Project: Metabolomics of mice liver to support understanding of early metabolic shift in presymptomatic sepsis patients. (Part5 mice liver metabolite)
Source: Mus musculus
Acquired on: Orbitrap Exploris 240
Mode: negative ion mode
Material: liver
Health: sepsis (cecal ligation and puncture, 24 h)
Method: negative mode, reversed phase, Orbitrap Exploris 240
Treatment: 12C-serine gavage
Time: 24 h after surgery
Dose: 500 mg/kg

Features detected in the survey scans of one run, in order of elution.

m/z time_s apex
455.787 348 3.4e4
133.907 349 1.0e5
189.870 349 7.9e4
657.717 349 2.8e4
187.109 350 5.9e4
285.909 351 4.4e4
199.899 353 9.3e4
163.897 353 3.5e4
231.135 353 1.1e5
214.880 355 3.8e4
408.789 357 3.6e4
309.857 358 3.7e4
259.130 359 1.6e5
210.885 360 5.8e4
239.903 361 1.6e5
227.104 361 5.3e4
155.897 361 4.4e4
340.836 361 3.3e4
233.096 363 3.0e4
251.104 364 1.1e5
293.151 364 4.1e4
210.879 365 3.1e4
171.012 365 6.2e4
223.840 366 4.1e4
212.002 366 3.0e4
308.864 368 8.2e4
178.904 368 3.3e4
231.871 369 1.1e5
212.882 369 4.2e4
159.887 369 3.3e4
229.156 369 9.1e4
203.082 369 8.5e4
242.852 369 5.5e4
298.835 369 5.1e4
349.013 369 5.0e4
143.865 369 4.4e4
293.151 370 4.9e4
299.825 370 3.0e4
145.051 371 4.6e4
247.885 371 2.9e4
552.724 371 2.8e4
235.109 371 9.1e4
117.056 371 5.0e4
243.033 371 4.6e4
265.119 372 1.0e5
267.848 372 5.1e4
174.829 373 5.4e4
265.877 373 4.0e4
210.867 373 6.4e4
199.887 374 5.0e4
176.979 374 4.0e4
185.884 375 4.1e4
252.830 375 3.2e4
293.114 375 7.4e4
102.934 375 7.1e4
119.907 377 1.6e5
219.863 377 1.5e5
123.902 377 1.5e5
228.846 377 1.3e5
85.947 377 1.2e5
197.808 377 1.2e5
123.878 377 9.8e4
213.873 377 8.9e4
252.916 377 8.7e4
101.934 377 7.7e4
142.914 377 7.0e4
199.805 377 6.9e4
242.888 377 6.5e4
134.895 377 6.4e4
115.921 377 5.9e4
285.853 377 5.9e4
191.861 377 5.5e4
99.926 377 4.9e4
171.879 377 4.6e4
295.882 377 3.8e4
121.904 377 3.7e4
186.904 377 3.6e4
281.903 377 3.5e4
232.859 377 3.2e4
173.876 377 3.1e4
93.909 377 3.0e4
180.905 377 2.9e4
106.944 377 2.9e4
293.884 378 1.2e5
279.906 378 1.0e5
165.844 378 7.8e4
185.875 378 6.3e4
265.889 378 3.2e4
220.814 378 3.1e4
282.989 378 2.9e4
301.914 378 1.3e5
311.943 378 1.2e5
291.885 378 6.6e4
187.842 379 4.3e4
165.019 381 5.6e4
121.029 381 3.6e4
141.868 382 5.8e4
238.858 382 1.2e5
316.801 382 9.1e4
150.877 385 7.0e4
102.934 385 6.3e4
500.785 385 3.4e4
129.867 386 1.4e5
230.843 386 9.6e4
283.856 386 7.4e4
240.872 386 6.6e4
101.934 386 6.3e4
269.877 386 4.5e4
216.864 386 4.2e4
203.844 386 3.2e4
271.835 386 3.1e4
394.903 387 4.0e4
172.830 387 9.4e4
232.119 387 8.1e4
213.964 388 1.0e5
318.798 388 6.0e4
193.839 388 5.4e4
134.875 388 4.5e4
394.817 388 3.3e4
330.827 389 3.1e4
269.975 389 6.3e4
261.128 390 8.1e4
304.909 390 4.1e4
194.924 390 3.5e4
271.166 391 5.6e4
257.049 391 5.5e4
311.882 392 1.7e5
313.879 392 1.5e5
341.968 392 1.2e5
315.876 392 5.2e4
394.903 392 3.2e4
325.905 392 3.1e4
415.155 394 7.7e4
191.843 394 4.0e4
136.872 394 5.1e4
187.007 395 8.1e4
256.867 395 3.0e4
203.886 396 1.4e5
158.908 396 8.4e4
163.897 396 6.6e4
121.904 396 4.0e4
303.926 396 3.8e4
279.866 396 3.6e4
656.715 397 6.9e4
219.951 397 4.6e4
193.857 397 4.3e4
238.937 397 3.2e4
498.785 398 5.6e4
529.803 398 3.6e4
153.900 400 1.3e5
178.880 400 6.8e4
220.896 400 6.6e4
159.066 400 4.9e4
327.831 400 5.3e4
261.864 400 3.9e4
136.984 400 3.6e4
172.894 400 3.0e4
205.883 401 3.1e4
204.897 402 5.4e4
206.855 402 4.9e4
214.867 403 5.7e4
174.865 403 4.2e4
331.907 404 3.0e4
121.029 404 1.2e5
195.874 404 8.1e4
270.971 404 5.3e4
519.779 404 3.2e4
233.861 405 1.2e5
277.156 406 1.4e5
207.012 406 6.6e4
184.856 406 3.9e4
209.923 406 3.2e4
224.895 407 1.6e5
157.899 407 1.1e5
133.907 407 1.0e5
159.897 407 7.9e4
245.887 407 7.3e4
226.892 407 6.0e4
122.894 407 5.1e4
114.918 407 3.7e4
136.902 407 3.6e4
248.904 407 1.3e5
169.925 407 9.8e4
235.858 407 9.1e4
91.912 407 7.8e4
275.906 407 6.6e4
222.985 407 3.2e4
195.904 407 3.0e4
289.934 409 8.8e4
324.835 409 4.5e4
234.924 410 1.4e5
377.042 410 5.9e4
262.858 410 3.7e4
236.979 411 8.1e4
367.013 411 5.9e4
331.036 411 5.2e4
498.785 411 4.0e4
412.050 411 3.3e4
303.913 411 1.0e5
337.890 411 9.4e4
99.926 411 3.5e4
301.914 412 1.5e5
197.890 412 1.4e5
357.948 412 1.1e5
347.919 412 1.1e5
311.943 412 8.1e4
329.953 412 7.6e4
328.995 412 7.5e4
291.885 412 6.8e4
224.909 412 3.3e4
302.913 412 2.9e4
280.869 412 2.8e4
556.720 413 4.8e4
180.879 413 3.7e4
180.905 413 2.9e4
92.920 413 8.9e4
154.974 413 5.0e4
289.895 413 4.1e4
94.917 413 3.1e4
168.875 413 2.9e4
357.128 414 1.5e5
289.141 414 1.4e5
243.135 414 8.0e4
608.735 414 2.8e4
243.890 415 1.7e5
250.884 415 5.9e4
131.071 416 4.0e4
165.933 416 2.9e4
712.347 417 3.6e4
384.175 417 1.7e5
653.801 417 6.9e4
333.178 417 6.3e4
514.325 418 6.8e4
171.066 420 1.7e5
199.044 420 7.1e4
172.098 420 6.8e4
196.025 420 3.8e4
180.989 421 1.2e5
163.040 421 3.8e4
119.908 421 1.3e5
137.024 421 3.6e4
243.124 421 3.5e4
334.036 423 4.7e4
102.934 423 6.6e4
157.087 423 5.4e4
324.007 423 4.0e4
185.082 423 2.9e4
182.989 424 6.7e4
214.926 424 4.2e4
487.306 424 3.9e4
565.322 424 3.1e4
514.325 425 6.0e4
285.080 425 5.7e4
230.986 425 1.0e5
205.014 425 3.5e4
134.914 425 2.9e4
121.913 426 3.9e4
261.134 427 8.5e4
227.093 427 8.4e4
253.919 427 1.3e5
129.976 428 7.7e4
248.887 429 1.4e5
213.015 429 3.7e4
146.935 429 3.1e4
151.884 429 6.3e4
339.807 430 5.4e4
142.914 431 7.1e4
356.255 431 7.0e4
223.902 431 6.5e4
186.904 431 4.6e4
131.951 431 3.6e4
398.191 431 7.3e4
430.021 431 2.9e4
152.978 433 6.2e4
101.981 433 5.7e4
173.082 433 4.8e4
243.124 433 3.1e4
84.991 434 4.2e4
230.986 434 3.7e4
183.005 435 1.3e5
167.108 435 5.5e4
249.032 435 8.2e4
301.932 436 1.7e5
281.010 436 5.9e4
322.941 436 5.4e4
289.906 436 5.3e4
307.968 436 4.6e4
299.096 437 5.9e4
171.947 437 3.5e4
332.020 437 1.4e5
125.097 437 1.2e5
241.039 437 1.1e5
329.927 437 1.0e5
209.079 437 7.9e4
321.991 437 7.4e4
287.023 437 6.2e4
276.994 437 5.0e4
328.026 437 4.9e4
224.028 437 4.5e4
331.924 437 4.2e4
355.010 437 3.8e4
318.041 437 3.4e4
155.071 438 5.7e4
338.023 439 1.2e5
255.070 439 5.9e4
362.031 439 5.6e4
102.934 439 5.4e4
271.166 440 6.7e4
145.087 441 6.7e4
759.878 441 5.3e4
205.035 441 3.1e4
231.124 442 7.1e4
303.145 442 7.0e4
258.171 442 3.4e4
357.197 443 1.1e5
225.008 443 3.6e4
255.062 443 9.7e4
371.255 443 7.7e4
231.160 443 3.7e4
199.098 443 3.5e4
389.182 443 3.4e4
259.119 443 3.2e4
241.039 444 1.1e5
385.962 444 1.1e5
224.028 444 4.4e4
185.082 445 1.2e5
102.934 445 4.9e4
273.135 445 3.3e4
210.077 446 7.9e4
213.113 446 3.1e4
251.129 447 5.0e4
243.172 447 4.4e4
300.026 447 1.4e5
415.954 447 1.1e5
431.030 447 1.0e5
301.023 447 9.2e4
353.014 447 3.5e4
102.933 448 4.8e4
403.198 448 4.2e4
313.112 448 3.5e4
257.139 448 3.2e4
152.035 449 3.8e4
159.103 449 4.1e4
385.961 451 4.4e4
289.166 451 3.1e4
185.118 452 1.1e5
102.934 452 7.3e4
269.085 452 6.4e4
271.155 452 3.2e4
188.951 453 7.0e4
417.213 454 8.3e4
134.988 455 1.2e5
345.155 455 1.4e5
152.035 455 1.0e5
287.150 455 6.1e4
174.926 457 3.7e4
221.082 458 9.1e4
102.934 458 6.0e4
462.878 459 1.0e5
239.129 459 3.6e4
413.191 460 8.0e4
325.166 460 4.5e4
517.780 461 3.3e4
241.145 461 3.3e4
373.045 461 6.8e4
269.140 461 4.1e4
505.049 461 3.1e4
329.086 462 1.1e5
415.234 462 5.2e4
102.933 463 6.9e4
199.134 463 1.5e5
173.118 463 8.9e4
617.768 463 3.1e4
281.027 464 1.7e5
298.047 464 1.0e5
489.973 464 3.8e4
301.166 464 3.3e4
227.129 464 4.6e4
426.968 465 1.2e5
416.208 465 1.1e5
464.880 465 3.6e4
616.768 465 3.5e4
189.940 465 3.4e4
414.851 465 3.1e4
330.899 465 3.1e4
460.214 465 3.0e4
223.902 466 6.8e4
212.911 466 5.0e4
121.905 466 4.3e4
327.164 466 4.3e4
158.939 466 3.5e4
131.944 466 3.3e4
171.947 466 3.3e4
511.818 466 2.9e4
253.145 467 1.1e5
102.957 467 4.0e4
205.883 467 3.6e4
459.981 467 1.2e5
442.167 467 4.3e4
452.850 467 3.3e4
